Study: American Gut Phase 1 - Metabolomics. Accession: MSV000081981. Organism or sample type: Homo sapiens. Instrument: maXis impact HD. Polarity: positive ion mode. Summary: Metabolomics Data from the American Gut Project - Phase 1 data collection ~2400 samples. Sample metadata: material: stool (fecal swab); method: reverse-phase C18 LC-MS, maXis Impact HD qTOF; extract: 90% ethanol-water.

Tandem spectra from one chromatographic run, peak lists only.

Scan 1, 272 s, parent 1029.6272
large | 1027.129 1026.878 1025.888 1025.634 221.135 177.110 144.075 133.084 124.079 89.058

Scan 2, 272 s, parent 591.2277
large | 221.137 199.124 177.110 155.098 146.092 133.084 124.079 102.066 89.058 80.053

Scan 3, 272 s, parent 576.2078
large | 221.137 199.124 177.110 155.097 146.092 133.084 124.079 102.066 89.058 80.053

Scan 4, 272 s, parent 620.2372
large | 221.137 199.124 177.110 155.097 146.092 133.084 124.079 102.066 89.058 87.042

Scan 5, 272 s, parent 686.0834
large | 221.136 199.124 177.110 155.097 146.092 133.084 124.079 102.066 89.058 87.042

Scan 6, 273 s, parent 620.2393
large | 221.137 199.124 177.110 168.105 155.097 146.092 133.084 124.079 102.066 89.058

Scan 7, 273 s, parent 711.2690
large | 221.137 199.124 177.110 155.098 146.092 133.084 124.079 102.066 89.058 87.042

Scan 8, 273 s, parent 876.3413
small | 265.160 168.107 155.097
large | 221.137 177.111 133.084 124.079 117.089 89.058 87.042

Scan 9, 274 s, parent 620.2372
large | 221.136 199.123 177.110 168.106 155.097 146.092 133.084 124.079 102.066 89.058

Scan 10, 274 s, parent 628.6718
large | 221.137 177.110 155.097 146.092 133.084 124.079 102.066 89.058 87.042 80.053

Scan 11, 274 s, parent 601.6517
large | 221.137 177.110 155.098 146.092 133.084 124.079 102.066 89.058 87.042 80.053

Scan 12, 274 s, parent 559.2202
large | 221.137 177.110 168.106 155.097 146.093 133.083 124.079 102.066 89.058 80.053

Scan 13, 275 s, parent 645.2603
large | 221.137 199.123 177.110 168.105 155.097 146.092 133.084 124.079 102.066 89.058

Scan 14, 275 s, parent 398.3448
small | 396.326 395.371 319.149 221.134 165.124 143.103 133.969 115.969 105.032
large | 398.341

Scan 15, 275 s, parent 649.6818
large | 221.136 177.111 155.097 146.091 133.084 124.079 102.066 89.058 87.042 80.053

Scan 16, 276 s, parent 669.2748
large | 221.135 199.123 177.110 155.097 146.092 133.084 124.079 102.066 89.058 87.042

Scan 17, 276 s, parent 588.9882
large | 221.137 177.110 155.097 146.093 133.084 124.079 102.066 89.058 87.043 80.053

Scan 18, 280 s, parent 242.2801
large | 237.027 187.223 186.223 171.192 157.102 142.157 137.963 125.094

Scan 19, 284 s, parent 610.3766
small | 188.099 87.042
large | 265.159 177.111 146.094 133.083 124.079 102.065 89.057 80.054

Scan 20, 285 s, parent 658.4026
large | 199.124 177.110 155.095 146.093 133.084 124.079 102.067 89.058 87.042 80.053

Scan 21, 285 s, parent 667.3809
large | 221.138 177.110 166.085 133.083 124.078 117.088 102.069 89.058 87.042 80.053

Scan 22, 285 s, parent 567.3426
large | 565.380 564.379 563.370 146.091 133.086 124.079 102.066 89.059 87.042 80.052

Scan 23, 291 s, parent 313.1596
small | 265.255 260.009 241.197 197.121 195.141 189.161 158.992 150.096 132.053
large | 313.161

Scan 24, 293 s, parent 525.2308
small | 406.182 345.172 263.168
large | 525.225 466.209 465.214 405.190 203.139 133.087 89.058

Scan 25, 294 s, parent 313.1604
small | 311.188 237.113 202.894 185.019 155.104 154.928 133.096 97.027 90.070
large | 313.161

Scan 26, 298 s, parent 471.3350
small | 471.333 454.309 172.140 133.084 89.058
large | 453.305 171.136

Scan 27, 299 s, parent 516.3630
small | 498.335 177.109 172.139 133.084 89.058
large | 514.358 497.332 171.136

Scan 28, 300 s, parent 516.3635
small | 498.334 177.110 172.140 133.084 89.058
large | 514.360 497.331 171.136

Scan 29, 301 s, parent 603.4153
small | 586.389 177.110 172.139 133.085 89.058
large | 603.413 585.384 171.136

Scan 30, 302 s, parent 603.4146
small | 586.388 177.111 172.139 133.084 89.058
large | 603.414 585.386 171.136

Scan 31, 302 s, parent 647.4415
small | 630.413 629.410 303.215 177.111 172.140 133.084 89.058
large | 647.440 171.136

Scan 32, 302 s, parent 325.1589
small | 323.184 265.167 265.142 263.154 187.140 171.144 147.079 81.074
large | 325.161 123.115

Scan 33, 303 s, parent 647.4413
small | 630.418 177.108 172.139 133.084 89.059
large | 647.440 629.410 171.136

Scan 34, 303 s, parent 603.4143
small | 586.386 172.140 133.083 89.058
large | 603.413 585.384 171.136

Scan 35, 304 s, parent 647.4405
small | 630.415 629.412 177.110 172.140 133.084 89.058
large | 647.440 171.136

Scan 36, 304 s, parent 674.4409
small | 674.440 303.217 221.133 215.163 177.110 172.140 133.085 89.057
large | 171.136

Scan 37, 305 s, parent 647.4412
small | 630.416 629.408 177.109 172.138 133.084 89.057
large | 647.442 171.136

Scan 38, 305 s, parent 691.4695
small | 674.435 673.441 177.111 172.137 133.083 89.058
large | 691.466 171.136

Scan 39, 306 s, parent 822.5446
small | 812.993 805.514 343.137 215.163 177.110 172.141 133.081 89.059
large | 822.544 171.136

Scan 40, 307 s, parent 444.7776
small | 444.781 429.132 276.161 221.140 177.115 172.139 133.082 127.107 89.057
large | 171.137

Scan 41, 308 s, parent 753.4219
small | 750.487 749.462 682.335 474.116 362.205 314.145 215.129
large | 753.429 695.422 133.083

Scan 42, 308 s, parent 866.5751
small | 596.340 556.263 311.198 298.123 184.918
large | 866.570 343.132 172.141 171.136 89.056

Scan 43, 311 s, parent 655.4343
small | 390.270
large | 655.431 653.288 389.264 372.258 371.256 357.145 343.130 325.249 89.058

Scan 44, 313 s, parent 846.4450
small | 437.190 433.239 417.213 281.137 120.087
large | 432.238 416.215 415.211 135.079 119.084

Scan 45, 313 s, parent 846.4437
small | 437.193 433.234 417.215 281.137 120.086
large | 432.239 416.213 415.210 135.077 119.083

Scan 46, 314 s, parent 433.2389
small | 416.210 369.143 147.062 133.063 129.053 120.086
large | 415.207 281.134 135.078 119.084

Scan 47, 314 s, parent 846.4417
small | 433.238 147.063 120.086
large | 437.195 432.237 416.216 415.210 281.137 135.078 119.083

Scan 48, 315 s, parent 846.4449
small | 433.235 281.135 221.133 147.060 120.088
large | 432.237 416.214 415.209 135.080 119.084

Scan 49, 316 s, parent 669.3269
small | 571.345 549.273 429.230 397.225 298.679 199.233 199.165
large | 359.146 357.145 89.057

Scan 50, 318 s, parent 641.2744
small | 461.254
large | 641.282 639.297 581.257 357.144 221.139 199.150 177.112 133.082 89.057

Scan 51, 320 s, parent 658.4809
small | 655.344 375.732 185.155 177.114
large | 343.135 291.210 233.175 175.131 175.095 117.089

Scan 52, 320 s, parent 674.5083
small | 358.139 343.127 291.216 252.153 233.183
large | 674.511 357.148 175.131 133.084 117.090

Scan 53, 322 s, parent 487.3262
large | 487.321 485.303 449.152 445.278 387.161 353.223 247.171 175.152 147.080 121.099

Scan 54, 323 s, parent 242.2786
small | 225.866 224.171 169.092 151.146 137.125 131.086 115.109 85.095 81.069
large | 242.282

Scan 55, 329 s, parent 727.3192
small | 668.300 440.289 415.247 335.251
large | 727.323 725.338 667.299 607.273 225.162 133.085

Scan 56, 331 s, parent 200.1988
small | 158.957 88.077
large | 200.200

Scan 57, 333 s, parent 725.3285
large | 714.370 685.278 665.324 646.307 545.269 425.230 323.265 285.185 226.165 89.057

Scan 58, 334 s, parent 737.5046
small | 734.565 734.475 713.350 653.164 419.290 221.133 177.110 175.029 119.087
large | 737.507

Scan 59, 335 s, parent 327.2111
small | 299.171 247.139 246.189 185.029 177.089 163.051 110.067 107.081 85.100
large | 327.211

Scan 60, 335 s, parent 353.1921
small | 331.200 313.181 293.173 191.179 151.147 145.098 131.076 95.084
large | 353.190 351.211

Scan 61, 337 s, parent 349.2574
small | 271.184 212.169 211.167 200.172 109.099 96.088 95.083 81.068
large | 199.168 151.147

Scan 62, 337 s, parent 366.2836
small | 350.258 349.256 200.171
large | 199.167

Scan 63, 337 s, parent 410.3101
small | 394.284 393.284 371.156 89.059
large | 200.170 199.167

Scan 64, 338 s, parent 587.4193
small | 570.392 200.171 177.109 133.084 89.058
large | 587.420 569.389 199.167

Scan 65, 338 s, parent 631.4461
small | 614.420 613.418 200.170 177.110 133.084 89.058
large | 631.447 199.168

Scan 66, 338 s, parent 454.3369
small | 454.338 438.313 133.084
large | 437.309 200.171 199.167

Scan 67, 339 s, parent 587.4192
small | 570.392 200.171 177.109 133.084 89.058
large | 587.418 569.389 199.167

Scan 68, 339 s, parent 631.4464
small | 631.446 614.418 613.416 200.171 133.083 89.058
large | 199.167

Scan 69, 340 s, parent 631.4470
small | 614.419 200.171 177.112 133.084 89.058
large | 631.447 613.416 199.167

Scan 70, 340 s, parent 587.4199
small | 587.418 570.392 569.390 200.171 177.110 133.083 89.058
large | 199.167

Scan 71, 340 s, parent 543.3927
small | 543.394 526.367 200.171 177.109 133.084 89.058
large | 525.362 199.168

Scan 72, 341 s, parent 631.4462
small | 614.425 613.415 200.171 177.109 133.084 89.058
large | 631.448 199.167

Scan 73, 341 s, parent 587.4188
small | 587.418 570.393 200.171 177.111 133.084 89.058
large | 569.391 199.167

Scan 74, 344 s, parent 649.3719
small | 345.204 177.108 171.112 168.110 146.094 124.081 102.066
large | 649.379 133.083 89.057

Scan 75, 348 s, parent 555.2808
small | 538.058 366.432 292.848 276.157 97.063
large | 555.273 553.356 495.250 177.123 89.056

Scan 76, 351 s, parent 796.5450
small | 793.515 793.477 793.409 792.582 714.466 313.276 221.789 175.088
large | 796.552 454.285

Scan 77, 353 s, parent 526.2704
small | 524.286 511.381 346.202 147.114
large | 526.270 523.291 465.244 405.224 345.207 203.177

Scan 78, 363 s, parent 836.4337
large | 781.364 760.384 759.378 399.254 339.230 279.208 197.134 133.099 128.059 121.099

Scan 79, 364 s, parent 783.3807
large | 783.379 781.405 773.009 723.355 721.382 663.336 601.345 177.115 133.088 89.059

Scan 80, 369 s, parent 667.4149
large | 667.411 665.759 665.422 291.226 270.840 265.162 177.109 133.083 89.057 87.042

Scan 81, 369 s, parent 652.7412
large | 652.736 651.081 650.749 451.232 407.203 177.110 133.084 127.146 89.058 87.043

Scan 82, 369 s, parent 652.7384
large | 652.736 651.081 650.748 645.074 291.230 247.203 221.137 177.109 133.084 89.058

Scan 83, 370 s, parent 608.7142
large | 608.710 607.056 606.724 601.047 247.203 221.136 177.110 133.084 89.057 85.099

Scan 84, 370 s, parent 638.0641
large | 638.059 636.403 636.074 451.233 247.203 221.136 177.110 133.084 124.079 89.058

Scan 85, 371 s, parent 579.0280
large | 579.020 221.135 177.110 155.097 133.083 127.146 124.078 121.063 89.058 85.100

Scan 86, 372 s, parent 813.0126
small | 291.232 247.204 227.201 221.137
large | 813.013 811.035 810.535 177.111 133.084 89.058

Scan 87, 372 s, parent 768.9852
small | 87.042
large | 768.987 767.010 766.507 291.231 247.203 221.135 177.109 133.084 89.058

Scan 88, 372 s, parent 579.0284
large | 579.021 291.230 221.138 199.125 177.110 166.089 133.084 89.058 87.043 85.099

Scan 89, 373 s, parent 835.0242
small | 833.049 832.543 291.229 247.205 177.110
large | 835.026 228.203 227.199 133.084 89.058

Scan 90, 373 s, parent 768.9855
small | 291.229 221.135
large | 768.986 767.010 766.507 247.203 227.199 177.111 133.084 89.058

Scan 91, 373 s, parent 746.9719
small | 744.997 729.507 247.204 228.203 177.109 89.058
large | 746.975 744.495 227.199 133.084

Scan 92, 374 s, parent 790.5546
small | 789.024 788.523 774.533 773.525 228.203 177.110 133.084 89.058
large | 790.554 227.199

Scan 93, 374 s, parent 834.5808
small | 833.055 832.549 817.553 271.226 177.110 133.084 89.058
large | 834.581 228.202 227.199

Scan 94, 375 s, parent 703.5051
small | 686.477 685.475 177.110 133.084 89.058
large | 703.505 228.203 227.199

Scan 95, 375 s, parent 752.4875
small | 750.452 749.953 749.452 748.533 551.305 228.202 227.199 133.084 89.058
large | 752.487

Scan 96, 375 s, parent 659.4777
small | 659.478 642.452 641.448 228.202 177.110 133.084 89.058
large | 227.199

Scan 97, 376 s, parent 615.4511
small | 598.424 597.421 177.110 133.084 89.058
large | 615.451 228.202 227.199

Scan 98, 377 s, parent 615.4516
small | 598.424 177.110 133.084 89.058
large | 615.451 597.421 228.202 227.199

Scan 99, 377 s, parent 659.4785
small | 642.452 641.449 177.110 133.084 89.058
large | 659.478 228.202 227.199

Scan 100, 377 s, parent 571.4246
small | 571.425 554.398 133.084 89.058
large | 553.394 228.202 227.199

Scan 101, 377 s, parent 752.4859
small | 749.948 749.455 748.528 551.306 228.202 227.201 221.139 133.085 89.058
large | 752.487

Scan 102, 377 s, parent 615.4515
small | 598.426 177.110 133.084 89.058
large | 615.451 597.421 228.202 227.199

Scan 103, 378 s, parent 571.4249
small | 571.425 554.397 553.394 228.202 133.084 89.058
large | 227.199

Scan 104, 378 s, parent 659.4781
small | 642.452 641.448 228.202 177.110 133.084 89.058
large | 659.479 227.199

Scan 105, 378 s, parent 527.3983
small | 527.399 510.372 228.202 133.083 89.058
large | 509.369 227.199

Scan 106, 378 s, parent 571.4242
small | 571.424 554.398 177.110 133.084 89.058
large | 553.395 228.202 227.199

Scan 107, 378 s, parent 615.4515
small | 598.425 597.421 177.110 133.084 89.058
large | 615.451 228.203 227.199

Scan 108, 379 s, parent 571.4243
small | 571.424 554.398 228.202 177.110 133.084 89.058
large | 553.395 227.199

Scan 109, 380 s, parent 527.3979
small | 527.397 510.371 133.084 89.059
large | 509.368 228.202 227.199

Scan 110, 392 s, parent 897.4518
small | 893.580 835.440 778.408 717.383 598.335 197.129
large | 897.448 895.468 837.422 597.348

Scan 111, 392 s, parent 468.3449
small | 283.171 144.072 133.084
large | 468.340 466.322 465.293 448.323 312.328 295.313 294.312

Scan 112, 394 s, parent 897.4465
small | 838.442 777.407 715.398 657.357 597.335 477.293 185.132
large | 897.454 895.465 837.430

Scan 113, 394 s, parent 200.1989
small | 182.192 178.990 97.099 84.080
large | 200.200

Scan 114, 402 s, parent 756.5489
small | 87.043
large | 756.551 754.417 753.404 694.393 693.386 633.365 325.271 307.264 133.083

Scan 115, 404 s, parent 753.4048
small | 751.515 453.306 307.261 133.084
large | 753.406 751.424 750.469 749.468 693.376 633.357

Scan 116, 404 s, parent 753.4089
small | 633.362 513.318 453.290 325.272
large | 753.402 751.480 751.422 750.470 749.453 693.389

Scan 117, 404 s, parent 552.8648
small | 551.318 256.232 253.214 231.207 228.202 177.111
large | 255.230 227.200 133.084 89.057

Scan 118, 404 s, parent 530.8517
small | 530.856 254.143 231.206 199.122 177.113 134.089 117.088
large | 529.334 256.234 255.230
